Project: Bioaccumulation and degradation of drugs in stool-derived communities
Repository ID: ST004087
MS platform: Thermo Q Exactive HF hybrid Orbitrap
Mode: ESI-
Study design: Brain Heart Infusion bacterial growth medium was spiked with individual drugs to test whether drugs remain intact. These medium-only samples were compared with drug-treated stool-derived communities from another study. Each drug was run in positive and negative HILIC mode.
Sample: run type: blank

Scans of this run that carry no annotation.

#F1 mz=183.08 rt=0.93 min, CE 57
50.12 38
53.63 32
53.74 32
68.99 43
76.16 39
83.06 35
93.43 35
94.92 155
98.54 38
112.98 86
123.57 39
138.91 57
139.09 954
183.08 999

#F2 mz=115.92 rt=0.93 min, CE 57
51.64 109
62.84 118
79.50 124
82.47 105
99.92 926
115.92 999
116.07 434

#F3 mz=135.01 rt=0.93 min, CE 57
53.68 132
58.48 137
80.68 182
80.90 131
98.31 138
119.00 130
130.22 128
134.86 999

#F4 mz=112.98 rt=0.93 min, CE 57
68.99 999
112.99 37

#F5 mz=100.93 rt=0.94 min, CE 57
63.16 649
69.86 617
83.73 670
97.70 602
100.93 999

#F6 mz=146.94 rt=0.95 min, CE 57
52.99 74
58.96 91
61.41 75
68.99 100
80.99 79
87.92 580
102.95 999
105.93 91
119.64 72
123.95 382

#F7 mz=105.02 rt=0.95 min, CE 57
77.95 840
92.03 999
97.03 890
100.96 937

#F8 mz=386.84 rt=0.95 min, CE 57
52.06 774
66.25 786
80.42 998
93.64 999
108.70 900
312.38 855

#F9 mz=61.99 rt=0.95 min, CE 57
61.99 999

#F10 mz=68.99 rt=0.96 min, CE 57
68.99 999

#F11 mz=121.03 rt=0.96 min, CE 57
80.14 144
96.56 166
121.03 999

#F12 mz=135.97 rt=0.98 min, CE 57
61.90 193
65.34 191
72.69 208
84.00 215
96.80 219
97.77 202
135.97 999

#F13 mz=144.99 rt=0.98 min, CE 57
56.83 290
59.64 287
67.50 261
70.33 274
87.01 717
97.63 295
115.92 999
116.79 333
133.96 333
142.12 248

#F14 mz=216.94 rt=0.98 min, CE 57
888.90 788
1009.75 919
1152.26 999
1353.31 936

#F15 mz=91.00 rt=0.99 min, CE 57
53.47 999

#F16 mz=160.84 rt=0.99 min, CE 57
52.55 59
54.13 49
58.00 60
67.46 54
78.20 56
80.67 67
89.41 57
99.93 71
103.69 56
116.93 348
128.67 57
141.87 57
160.84 999

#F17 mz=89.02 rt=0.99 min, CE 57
62.07 240
62.95 246
80.46 267
89.02 999

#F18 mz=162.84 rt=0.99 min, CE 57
92.99 161
104.94 66
118.99 89
162.84 999

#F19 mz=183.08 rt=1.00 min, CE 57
59.82 64
68.99 121
94.92 182
112.98 148
116.99 62
138.91 79
139.09 985
143.95 53
183.08 999

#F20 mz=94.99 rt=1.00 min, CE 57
50.43 172
60.99 167
76.97 257
89.18 236
94.99 999

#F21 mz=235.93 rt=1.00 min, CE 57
73.77 775
74.77 839
80.85 859
87.79 891
99.03 999
124.87 892
150.52 886
233.11 946

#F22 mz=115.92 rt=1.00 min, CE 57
68.28 81
82.65 79
88.04 88
88.94 82
99.92 725
115.92 999
116.07 320

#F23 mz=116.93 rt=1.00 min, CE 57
60.57 41
73.03 999
99.01 95
99.92 670
111.97 48
116.93 915
117.02 163

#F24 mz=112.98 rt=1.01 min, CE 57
68.99 999
112.98 37

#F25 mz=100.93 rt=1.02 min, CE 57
79.48 999

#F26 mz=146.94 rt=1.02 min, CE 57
58.96 99
60.55 84
73.66 96
87.92 568
89.31 90
90.93 86
102.95 999
103.92 106
123.95 403

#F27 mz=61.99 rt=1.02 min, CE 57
51.04 15
51.17 15
56.13 15
61.77 14
61.99 999

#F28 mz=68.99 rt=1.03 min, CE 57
68.99 999

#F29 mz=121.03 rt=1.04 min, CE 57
65.67 209
67.71 180
79.83 195
103.19 172
104.94 210
105.62 165
110.32 198
121.03 999

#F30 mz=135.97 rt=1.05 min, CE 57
63.56 187
69.93 176
80.96 209
104.24 195
110.52 193
135.97 999

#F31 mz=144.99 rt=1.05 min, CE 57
54.70 243
58.63 276
83.05 281
87.01 623
100.95 298
115.92 999

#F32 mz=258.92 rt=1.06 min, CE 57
68.99 999
90.64 518
112.98 676
114.17 531
118.47 546
120.67 548
210.62 492
246.60 599

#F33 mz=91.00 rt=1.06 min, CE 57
50.09 795
50.62 820
51.14 842
54.97 758
57.03 791
57.24 771
58.19 870
68.38 848
68.78 845
69.29 775
70.71 773
75.38 923
75.73 997
75.82 825
79.92 752
81.01 778
81.46 773
84.10 669
85.12 808
88.95 999
89.18 859
90.64 880

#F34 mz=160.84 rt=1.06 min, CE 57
52.83 49
56.01 46
57.08 62
82.33 46
116.93 226
119.13 47
160.84 999

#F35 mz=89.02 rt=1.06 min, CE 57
50.60 584
53.25 539
53.56 560
55.25 672
89.02 999

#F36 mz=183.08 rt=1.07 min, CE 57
57.74 118
62.69 129
68.99 168
94.92 501
107.38 135
112.98 183
116.99 162
138.91 236
139.09 999
178.62 127
183.01 180
183.08 873

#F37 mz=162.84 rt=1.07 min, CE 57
51.83 59
57.99 58
62.70 59
71.01 57
87.01 72
87.22 57
111.25 60
118.99 121
124.03 62
135.88 58
148.67 62
162.84 999

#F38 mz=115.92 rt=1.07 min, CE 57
50.68 68
56.42 72
67.88 66
72.15 62
86.16 68
91.45 63
95.91 71
98.67 68
99.92 702
115.92 999
116.07 252

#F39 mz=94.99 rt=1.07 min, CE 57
94.98 343
94.99 999

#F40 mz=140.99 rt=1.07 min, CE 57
56.46 790
58.42 787
60.28 887
69.08 751
72.21 776
77.21 795
88.61 960
90.05 840
92.40 999
92.86 885
97.87 759
98.49 799
99.73 882
106.46 835
113.27 877
116.45 863
117.87 782
124.33 861
132.99 726
134.60 790
137.69 900
140.80 803

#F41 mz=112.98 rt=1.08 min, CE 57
68.99 999
112.98 31

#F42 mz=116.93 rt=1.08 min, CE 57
73.03 239
75.29 45
86.28 46
99.01 43
99.92 840
100.93 47
116.93 999

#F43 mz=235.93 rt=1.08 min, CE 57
53.70 922
60.53 943
68.23 999
83.57 906

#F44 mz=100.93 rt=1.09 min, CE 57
52.65 789
53.17 872
72.92 789
75.82 898
100.93 999

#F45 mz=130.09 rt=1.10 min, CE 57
66.25 100
130.09 999

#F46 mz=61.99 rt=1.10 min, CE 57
50.74 14
61.99 999

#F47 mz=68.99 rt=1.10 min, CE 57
53.55 37
53.75 38
54.03 43
54.39 43
54.39 43
56.37 39
58.02 33
60.14 42
60.24 36
60.48 37
61.57 36
61.92 34
62.06 39
62.52 39
62.67 39
64.28 44
65.95 44
66.79 40
67.44 37
68.77 40
68.99 999

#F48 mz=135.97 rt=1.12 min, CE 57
59.48 247
74.73 186
77.13 197
100.27 192
122.43 225
135.97 999

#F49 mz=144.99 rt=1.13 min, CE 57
71.98 203
80.99 248
86.46 217
86.56 227
87.01 294
110.28 189
115.92 999
143.17 218

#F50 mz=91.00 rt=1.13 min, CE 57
52.82 999

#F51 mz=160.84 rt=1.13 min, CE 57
104.93 63
116.93 177
127.23 62
160.84 999

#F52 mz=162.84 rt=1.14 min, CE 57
54.93 64
80.02 61
80.54 84
98.12 67
104.93 75
106.32 79
118.99 69
130.19 65
147.44 77
162.84 999

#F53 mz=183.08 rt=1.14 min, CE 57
62.66 200
64.21 233
67.91 271
68.23 192
68.99 527
76.61 224
94.92 673
97.90 253
112.98 425
139.09 681
162.08 254
183.08 999

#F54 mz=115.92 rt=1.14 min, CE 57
94.79 62
99.92 767
104.90 64
106.72 63
115.92 999
116.07 211

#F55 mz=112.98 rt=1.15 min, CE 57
68.99 999
112.98 36

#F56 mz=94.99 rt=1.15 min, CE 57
51.38 177
53.84 191
70.12 172
76.97 245
91.61 168
94.99 999

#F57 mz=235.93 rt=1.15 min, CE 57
50.07 767
52.49 773
57.20 815
73.50 749
75.81 999
78.89 782
103.61 807
134.57 878
188.09 859
203.36 944

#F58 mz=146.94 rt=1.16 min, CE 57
58.96 116
71.16 119
87.92 582
102.95 999
105.94 196
123.95 512
146.99 189

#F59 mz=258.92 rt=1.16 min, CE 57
67.50 385
78.46 351
79.31 384
80.87 415
91.24 383
104.94 447
112.99 999
130.89 451
206.75 374
229.38 358

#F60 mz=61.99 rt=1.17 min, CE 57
57.58 20
58.89 16
61.99 999
